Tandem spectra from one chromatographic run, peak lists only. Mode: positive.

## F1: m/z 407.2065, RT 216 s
124.116:12 147.123:12 155.066:14 162.115:12 167.106:12 169.085:12 191.074:15 191.152:14 251.130:22 309.189:16 333.197:16 335.184:13 359.148:13 366.212:11 369.259:12 378.216:12 389.191:18 389.241:15 391.204:26 405.187:32 405.218:28 407.201:100

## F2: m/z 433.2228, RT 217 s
89.057:51 99.044:45 107.051:43 118.088:49 134.033:38 148.058:50 167.072:58 177.119:47 185.128:44 205.082:52 227.164:42 235.095:43 245.139:68 265.108:60 280.092:38 307.174:100 333.204:42 347.177:43 415.208:37 431.203:74 431.262:39 433.220:53

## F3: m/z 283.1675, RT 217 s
107.049:100 139.038:32 173.113:25 173.132:32 175.106:25 177.093:25 191.019:25 191.174:24 198.063:25 211.072:59 220.142:33 224.165:29 225.227:14 243.226:27 247.255:32 248.169:23 250.063:25 265.150:31 267.142:10 267.199:19 281.134:33 281.157:31

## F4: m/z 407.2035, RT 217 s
89.061:13 101.056:14 125.063:11 156.074:19 161.130:12 167.112:14 169.051:19 171.114:13 179.068:20 179.115:13 182.077:15 207.100:28 251.126:21 293.135:14 299.056:13 335.181:14 349.201:11 352.231:15 389.192:16 405.187:28 405.248:17 407.202:100

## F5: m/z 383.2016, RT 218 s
97.064:15 123.041:28 131.069:17 141.054:16 167.065:26 182.055:17 183.108:24 211.142:14 225.115:24 248.089:14 281.126:15 285.193:16 289.184:15 314.134:18 319.204:15 325.164:22 333.012:19 345.232:14 346.254:14 348.202:18 381.183:72 383.205:100

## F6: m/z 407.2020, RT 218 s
91.054:4 95.047:4 121.038:3 153.096:5 181.123:4 189.013:3 215.121:4 217.067:4 237.106:3 244.073:3 251.121:27 291.163:4 293.149:3 311.112:3 335.183:3 345.140:5 371.166:3 391.206:5 391.250:8 405.189:14 405.237:5 407.202:100

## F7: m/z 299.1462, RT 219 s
124.050:6 125.090:5 133.069:8 139.080:6 143.072:5 155.104:5 165.098:5 177.061:6 177.090:21 179.107:10 203.123:5 216.076:7 235.146:5 245.152:17 253.100:9 270.115:5 280.134:7 281.167:6 281.206:9 283.147:8 297.149:6 299.147:100

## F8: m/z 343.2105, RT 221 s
124.084:19 143.106:59 163.075:100 165.088:21 168.103:19 171.103:18 181.086:27 183.116:21 207.104:18 227.130:20 228.133:21 252.084:27 265.084:19 271.093:26 307.186:19 309.166:22 323.150:20 323.200:19 324.218:20 325.248:20 341.200:22 341.235:23

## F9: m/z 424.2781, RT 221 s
109.101:11 110.068:13 123.110:11 125.099:12 135.119:13 143.109:12 163.110:14 165.062:13 181.092:16 203.069:12 215.117:11 220.106:11 223.104:13 249.112:15 257.041:13 274.199:12 275.083:13 291.191:11 325.109:13 407.268:14 422.265:15 424.279:100

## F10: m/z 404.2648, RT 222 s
110.102:7 118.049:20 119.051:10 121.041:10 123.081:6 137.061:7 141.089:8 161.058:7 163.078:7 167.073:7 175.114:6 184.075:6 200.127:10 218.141:6 223.058:9 239.121:7 251.125:6 291.158:10 338.183:7 368.205:7 386.251:6 404.266:100

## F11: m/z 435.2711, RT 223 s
116.074:10 137.061:11 189.110:12 193.072:10 210.085:11 227.160:10 229.059:10 233.078:11 245.055:10 261.113:12 271.109:12 298.121:10 305.172:12 309.166:11 335.177:10 363.215:10 399.241:21 417.238:11 419.253:14 433.220:44 433.256:42 435.273:100

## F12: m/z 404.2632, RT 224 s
125.097:88 137.094:59 154.089:50 167.063:59 167.109:59 181.120:49 197.113:57 209.113:50 211.124:54 229.080:81 230.131:57 235.096:65 244.152:100 266.075:65 312.219:60 316.129:46 323.083:46 349.241:70 352.224:47 367.216:62 386.266:74 404.269:93

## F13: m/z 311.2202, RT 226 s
99.045:11 107.088:18 139.078:15 153.097:19 165.130:24 169.124:13 181.125:12 183.143:13 189.131:28 193.158:31 194.164:16 209.121:17 211.176:98 217.165:23 225.115:13 235.177:13 251.108:14 275.204:47 287.058:12 288.074:15 293.219:100 294.218:27

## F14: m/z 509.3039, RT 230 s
93.064:22 106.076:24 113.061:29 121.100:24 130.053:31 154.122:23 175.122:39 203.069:38 204.048:28 205.126:25 267.148:41 293.172:31 310.118:23 325.105:23 333.180:27 378.189:30 417.151:23 453.245:44 491.258:23 507.213:51 507.259:100 507.304:73

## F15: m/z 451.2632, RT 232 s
211.105:8 215.131:6 225.112:9 237.112:10 259.107:6 261.132:6 267.095:7 275.148:7 277.100:7 291.162:8 333.163:6 335.177:12 359.200:7 385.229:6 391.217:6 413.190:6 431.214:8 434.290:6 435.280:7 449.212:8 449.251:23 451.266:100

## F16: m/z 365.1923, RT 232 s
95.084:14 99.042:26 101.066:14 115.918:12 137.136:13 151.076:15 167.069:46 174.110:17 183.100:16 197.087:14 232.128:13 247.114:13 248.988:13 288.200:13 308.221:13 317.221:13 333.153:17 346.233:15 349.195:16 363.171:53 363.216:30 365.190:100

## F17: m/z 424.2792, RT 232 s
99.042:16 135.087:11 147.063:17 177.127:15 180.989:14 211.132:11 215.109:12 225.122:11 245.139:15 265.107:13 265.142:11 276.169:15 279.163:11 331.192:15 385.120:14 387.265:17 404.274:14 405.280:13 407.244:17 409.222:23 422.227:23 424.279:100

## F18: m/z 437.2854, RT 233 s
161.079:3 163.079:4 185.045:4 205.048:3 209.080:4 210.092:4 233.077:7 245.084:4 274.078:5 295.106:4 317.189:3 329.029:4 331.141:4 391.208:4 413.114:3 418.246:5 419.275:7 420.309:4 421.261:5 435.238:39 435.271:36 437.285:100

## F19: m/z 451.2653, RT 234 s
127.045:7 152.072:8 155.067:7 160.113:9 181.122:7 192.112:9 195.102:10 225.112:17 247.096:11 247.194:8 251.162:50 252.171:14 279.159:7 310.180:7 321.110:8 393.228:15 415.222:7 419.249:10 435.277:9 449.162:7 449.252:72 451.265:100

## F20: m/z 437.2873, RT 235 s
95.086:3 113.065:5 127.073:4 180.137:4 182.085:4 193.122:3 200.135:3 209.087:5 237.143:3 262.108:4 263.123:4 267.136:3 275.159:4 279.149:5 281.134:3 296.094:3 386.317:4 418.248:5 435.195:5 435.232:21 435.275:37 437.288:100

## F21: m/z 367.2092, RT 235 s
123.044:45 125.093:50 136.077:56 141.085:40 143.105:52 151.076:53 161.060:50 165.089:57 197.117:43 211.146:46 249.073:54 251.123:37 277.184:61 283.092:67 309.167:46 311.179:40 322.080:63 329.189:43 330.192:53 351.255:54 365.197:100 365.234:66

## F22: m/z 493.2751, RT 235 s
90.053:17 99.044:17 123.114:28 163.038:17 178.100:18 191.102:24 216.103:18 245.146:21 249.084:22 249.110:17 251.164:30 256.082:18 265.156:21 277.154:18 295.174:16 378.233:18 457.265:18 473.239:17 475.253:47 491.251:37 491.293:42 493.274:100

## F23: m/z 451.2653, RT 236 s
89.064:7 161.091:8 184.098:7 191.103:7 209.078:5 211.104:5 233.203:6 236.133:6 258.149:6 321.132:5 335.182:12 338.176:5 360.112:7 376.182:5 393.219:10 417.228:7 431.227:5 433.250:6 435.211:6 435.268:8 449.250:49 451.268:100

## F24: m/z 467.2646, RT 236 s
111.081:11 139.050:12 141.094:12 156.075:10 157.097:11 158.088:11 165.087:12 172.058:9 199.114:10 199.189:12 203.113:10 215.127:10 227.096:9 265.140:13 277.096:12 277.135:10 288.116:10 309.149:32 364.182:10 449.198:12 465.261:45 467.261:100

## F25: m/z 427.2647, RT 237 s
93.067:8 99.082:9 109.063:15 148.051:11 155.145:9 184.077:12 205.163:10 215.157:8 231.104:8 231.140:11 233.155:10 245.162:10 253.146:14 257.087:9 261.100:10 269.146:9 379.197:11 390.239:11 408.303:9 425.181:9 425.243:12 427.264:100

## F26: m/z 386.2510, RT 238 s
83.084:19 99.079:18 105.073:18 113.094:30 167.071:32 173.113:18 177.054:21 181.052:31 188.129:29 193.123:19 268.070:23 277.217:39 279.095:24 279.225:20 295.221:30 343.134:23 351.250:54 352.213:34 357.131:21 369.261:100 370.280:49 384.228:20

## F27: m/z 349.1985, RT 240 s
96.999:6 133.064:5 149.100:5 153.101:7 159.120:5 167.105:6 181.120:7 190.095:5 191.109:7 192.106:8 197.118:7 220.100:6 232.016:5 235.120:6 253.161:5 259.204:4 292.150:6 311.228:5 315.208:5 333.292:6 347.183:17 349.197:100

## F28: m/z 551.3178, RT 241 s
99.063:23 109.103:22 163.078:19 167.066:30 190.060:19 234.133:20 250.078:20 251.128:19 259.186:19 269.032:20 272.181:20 275.159:23 280.109:20 313.159:27 331.168:19 493.283:20 535.345:24 549.185:26 549.256:43 549.305:44 549.333:52 551.313:100

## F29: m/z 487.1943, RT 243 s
133.065:3 147.080:4 167.107:3 177.053:11 191.068:7 261.113:3 325.145:100 326.146:15 487.201:3

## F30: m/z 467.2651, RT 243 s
114.104:4 121.040:10 123.038:4 125.090:3 174.103:3 177.129:3 190.091:3 211.135:6 220.144:3 221.078:3 251.126:22 252.127:3 282.095:3 293.135:5 334.199:3 342.225:3 431.247:7 448.247:5 449.261:14 450.272:14 465.255:17 467.268:100

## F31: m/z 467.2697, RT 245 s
102.056:4 121.038:8 152.063:5 156.066:4 164.091:3 179.104:4 211.131:6 233.117:3 237.184:4 251.126:13 251.168:4 279.192:4 285.151:4 293.136:4 293.204:6 324.161:4 417.227:3 449.265:22 450.267:9 451.257:8 465.246:14 467.272:100

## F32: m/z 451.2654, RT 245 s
165.086:4 194.084:4 199.101:4 199.146:4 226.089:5 237.115:4 251.125:15 291.154:5 293.129:4 309.169:9 310.178:4 335.179:17 336.190:5 349.215:4 363.208:4 377.190:4 393.227:7 431.271:6 449.209:4 449.255:25 449.321:4 451.267:100

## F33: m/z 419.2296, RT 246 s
111.079:19 122.102:21 131.046:25 151.115:24 165.090:18 167.068:100 190.057:28 191.069:22 197.112:26 205.083:19 209.078:21 213.111:35 217.090:19 238.233:21 261.110:34 271.154:22 279.111:19 283.077:20 380.210:20 383.228:18 401.222:38 417.244:41

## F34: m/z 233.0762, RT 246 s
91.055:100 109.059:42 135.116:24 179.086:23 189.068:42 191.086:36 198.065:23 204.087:25 205.103:30 216.094:30 218.106:46

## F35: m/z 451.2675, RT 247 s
100.045:4 121.101:4 134.093:4 153.092:4 179.069:5 193.041:4 251.123:10 257.154:4 261.111:4 289.142:6 291.161:11 309.166:6 335.191:9 336.197:4 337.179:4 377.198:7 393.229:6 417.257:4 433.252:9 435.270:4 449.253:24 451.268:100

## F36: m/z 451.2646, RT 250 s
123.039:6 125.082:7 139.054:8 164.085:7 171.123:6 177.057:7 182.123:6 185.137:6 199.132:7 209.158:7 247.089:6 251.123:6 291.153:6 293.218:6 309.163:14 333.166:12 379.183:6 431.244:7 433.246:9 434.257:6 449.237:26 451.263:100

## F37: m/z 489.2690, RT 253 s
134.062:19 135.078:23 152.082:24 171.101:36 179.066:21 180.120:21 190.076:23 227.132:27 245.136:76 248.130:20 259.139:22 266.141:20 283.158:24 294.178:20 301.175:23 304.183:22 319.152:20 452.289:19 453.240:44 471.257:100 487.233:24 487.256:38

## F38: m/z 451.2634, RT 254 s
137.095:6 159.113:6 166.085:5 179.102:4 200.101:5 221.131:4 221.154:5 234.162:5 249.147:5 293.207:4 311.140:5 333.054:5 333.170:7 337.163:5 349.196:5 360.088:5 379.221:7 432.233:6 433.229:8 434.264:8 449.256:49 451.266:100

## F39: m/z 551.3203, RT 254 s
104.106:15 134.087:14 191.108:12 197.128:12 208.066:12 233.127:15 251.137:14 261.119:12 273.163:15 275.157:13 291.161:15 293.177:12 317.085:14 335.178:12 351.232:14 413.951:13 435.239:14 449.116:13 491.266:15 549.307:100 549.368:17 551.325:89

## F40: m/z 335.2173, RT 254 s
109.067:21 119.085:37 125.096:20 157.085:18 168.066:17 182.088:20 207.143:24 209.159:15 220.126:24 221.136:18 241.135:16 247.149:18 260.123:17 263.187:21 265.202:17 315.175:24 317.128:20 317.201:23 319.059:22 333.173:19 333.193:18 335.213:100

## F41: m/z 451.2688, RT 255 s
85.069:16 139.049:14 177.058:12 191.096:14 203.132:10 205.112:11 216.149:14 249.188:10 265.127:13 291.154:17 309.176:15 310.131:10 311.237:10 333.141:11 351.216:13 385.122:11 391.211:13 392.260:13 433.264:21 449.248:57 449.265:56 451.271:100

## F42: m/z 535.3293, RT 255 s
179.059:9 182.085:9 196.052:10 204.125:9 209.147:9 235.120:9 251.130:19 296.106:9 351.173:9 378.245:10 409.170:10 419.219:16 419.252:14 420.256:14 497.302:13 499.331:9 517.280:15 519.311:10 533.265:32 533.301:36 533.325:45 535.328:100

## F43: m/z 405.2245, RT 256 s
107.058:63 137.053:44 149.050:40 159.114:40 182.044:40 183.091:48 195.112:73 211.093:50 219.175:40 229.135:51 239.068:44 241.129:40 293.232:67 295.240:52 298.195:40 309.222:41 369.076:64 369.237:41 389.251:75 403.138:46 403.190:80 403.276:100

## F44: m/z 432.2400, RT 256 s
115.044:28 163.114:28 165.982:29 171.101:25 182.048:29 189.100:26 191.077:26 208.069:79 217.130:25 226.076:31 227.130:99 235.141:27 237.074:29 245.135:100 293.167:32 305.210:30 316.235:30 321.124:28 342.236:28 395.259:28 396.194:27 397.223:40

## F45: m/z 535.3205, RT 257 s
127.069:10 175.102:8 210.183:11 233.133:11 236.041:9 237.088:13 261.104:12 275.163:9 279.099:8 318.080:11 319.089:8 319.156:9 354.115:8 371.247:9 418.229:10 419.244:19 420.240:11 435.256:11 516.278:10 517.305:17 533.301:56 535.318:100

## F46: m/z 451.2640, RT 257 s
107.054:9 166.101:10 171.109:9 178.143:9 185.099:12 189.116:18 227.124:23 233.079:14 235.105:11 245.136:74 246.137:13 249.132:9 251.122:12 268.180:10 415.238:46 416.243:12 431.236:10 431.277:10 432.255:9 433.250:14 449.246:54 451.267:100

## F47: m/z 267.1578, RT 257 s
99.038:15 99.992:24 109.061:18 143.070:15 167.114:13 173.090:19 188.147:14 193.085:19 193.162:21 203.147:24 208.112:21 213.124:8 244.910:14 248.141:12 249.123:8 249.182:31 251.164:15 265.140:28 267.161:100

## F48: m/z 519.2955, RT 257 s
87.049:11 139.074:9 159.076:8 162.061:10 175.117:10 182.049:10 221.104:9 233.115:8 251.092:10 276.131:8 294.169:11 361.165:8 409.210:8 419.227:11 463.156:9 484.244:9 500.289:11 504.234:11 517.268:12 517.285:11 517.331:14 519.302:100

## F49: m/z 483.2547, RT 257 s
102.057:18 123.046:26 139.057:20 173.101:20 181.084:20 183.135:20 221.145:18 251.087:18 257.108:19 260.042:24 271.114:18 282.144:18 293.174:17 297.120:35 316.203:18 321.239:22 340.127:18 463.266:25 463.301:21 465.276:23 481.240:43 483.256:100

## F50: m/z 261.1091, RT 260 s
97.029:69 97.106:86 118.056:100 119.030:86 221.111:32 250.183:99

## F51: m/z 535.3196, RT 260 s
81.035:8 133.101:7 165.088:11 173.102:7 177.096:8 207.097:8 215.073:8 293.136:8 309.168:11 317.196:8 335.181:14 339.134:7 345.227:7 351.141:8 383.063:7 417.228:9 517.264:9 517.327:14 532.293:9 533.274:38 533.309:35 535.322:100

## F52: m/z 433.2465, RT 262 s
107.088:52 111.082:53 118.051:45 136.083:44 167.066:39 171.101:41 181.127:51 183.114:54 207.097:39 209.081:38 227.129:100 233.080:90 249.142:36 267.170:39 309.184:38 330.119:42 398.212:51 399.265:65 415.243:36 416.223:39 431.207:73 431.249:81

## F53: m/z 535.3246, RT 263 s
96.052:7 109.062:7 177.056:14 207.103:8 218.126:7 223.129:7 229.165:7 246.145:8 304.219:7 309.155:13 319.185:7 321.201:7 334.222:8 349.193:11 417.228:8 419.242:10 475.264:8 491.155:7 517.306:7 533.234:14 533.299:39 535.322:100

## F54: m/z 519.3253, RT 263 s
93.073:10 118.086:10 123.083:8 125.095:9 147.119:9 163.075:20 183.098:11 189.167:10 193.085:8 199.119:8 223.152:9 246.142:8 285.180:8 306.213:8 323.181:9 365.136:10 425.158:9 503.344:8 516.290:8 517.276:41 517.314:52 519.328:100

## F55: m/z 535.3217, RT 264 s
95.081:9 107.085:7 183.102:10 191.102:11 193.086:8 193.123:12 227.164:8 234.172:7 249.120:8 263.119:8 271.131:11 279.124:9 310.173:9 321.202:7 335.221:8 385.158:7 393.209:10 517.312:8 532.283:14 533.274:28 533.316:36 535.325:100

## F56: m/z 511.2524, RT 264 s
107.089:17 114.066:21 125.099:20 137.095:14 139.073:14 165.094:20 167.074:18 167.107:67 177.109:16 209.112:19 211.129:15 215.185:18 221.147:31 233.154:14 241.058:15 267.123:15 457.302:21 491.342:17 492.366:16 509.228:18 509.271:37 511.251:100

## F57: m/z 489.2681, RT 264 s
97.063:61 111.082:43 112.088:59 155.066:43 161.054:58 167.147:43 183.106:56 193.117:46 227.133:100 245.149:48 254.198:45 259.167:51 268.081:49 275.207:43 325.143:55 333.170:65 337.259:49 339.177:72 377.187:54 471.259:62 473.267:70 487.280:83

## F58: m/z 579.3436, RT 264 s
107.084:12 151.099:14 155.111:18 177.094:16 183.104:13 206.099:14 220.173:12 223.112:12 240.985:14 246.161:13 247.075:16 273.189:13 281.179:13 333.251:13 345.175:13 440.225:12 463.268:37 481.254:12 485.250:17 522.320:13 577.345:71 579.351:100

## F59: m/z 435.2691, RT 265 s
95.047:11 111.081:8 127.074:10 127.110:7 176.051:8 193.077:7 195.138:7 233.064:10 246.141:7 291.188:8 297.148:9 317.178:8 333.205:8 360.172:8 375.214:7 399.211:6 400.255:8 417.248:8 433.181:7 433.223:23 433.259:65 435.269:100

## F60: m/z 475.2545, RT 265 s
84.092:21 109.064:15 133.090:25 155.142:15 176.107:16 182.081:24 183.102:19 193.089:24 193.120:27 196.943:16 205.125:15 207.121:16 245.129:14 252.073:14 293.126:16 301.155:18 402.160:14 439.267:20 442.323:17 457.252:17 473.243:20 475.261:100

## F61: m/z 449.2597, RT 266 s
108.085:7 123.111:8 179.140:8 191.182:7 192.089:7 194.106:7 201.151:8 205.178:8 223.095:7 225.046:9 231.104:8 243.112:8 249.111:13 299.124:10 361.210:9 375.270:7 429.247:9 431.260:9 433.258:8 447.233:18 447.341:8 449.255:100

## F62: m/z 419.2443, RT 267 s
103.090:15 125.112:14 148.105:15 171.112:14 187.038:12 191.063:13 233.076:11 235.054:12 261.074:10 264.075:13 308.168:14 314.056:15 331.183:12 333.215:16 361.267:12 363.256:14 378.190:11 401.303:13 417.176:46 417.204:18 417.331:14 419.248:100

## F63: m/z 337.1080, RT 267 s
111.078:51 135.109:72 149.082:79 156.072:55 187.142:58 191.102:45 195.108:78 212.223:37 237.172:69 246.041:50 251.089:42 252.102:54 255.014:33 258.153:57 276.144:37 293.210:39 296.035:56 319.202:53 320.223:57 335.097:54 335.190:100 335.235:82

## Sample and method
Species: Homo sapiens
MS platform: maXis
Preparation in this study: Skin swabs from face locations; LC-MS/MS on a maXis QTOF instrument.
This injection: time: end of washout, week 4; treatment: no cleanser (washout, water only); material: facial skin swab
Project: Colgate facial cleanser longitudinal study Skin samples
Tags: Facial cleanser, skin, temporal
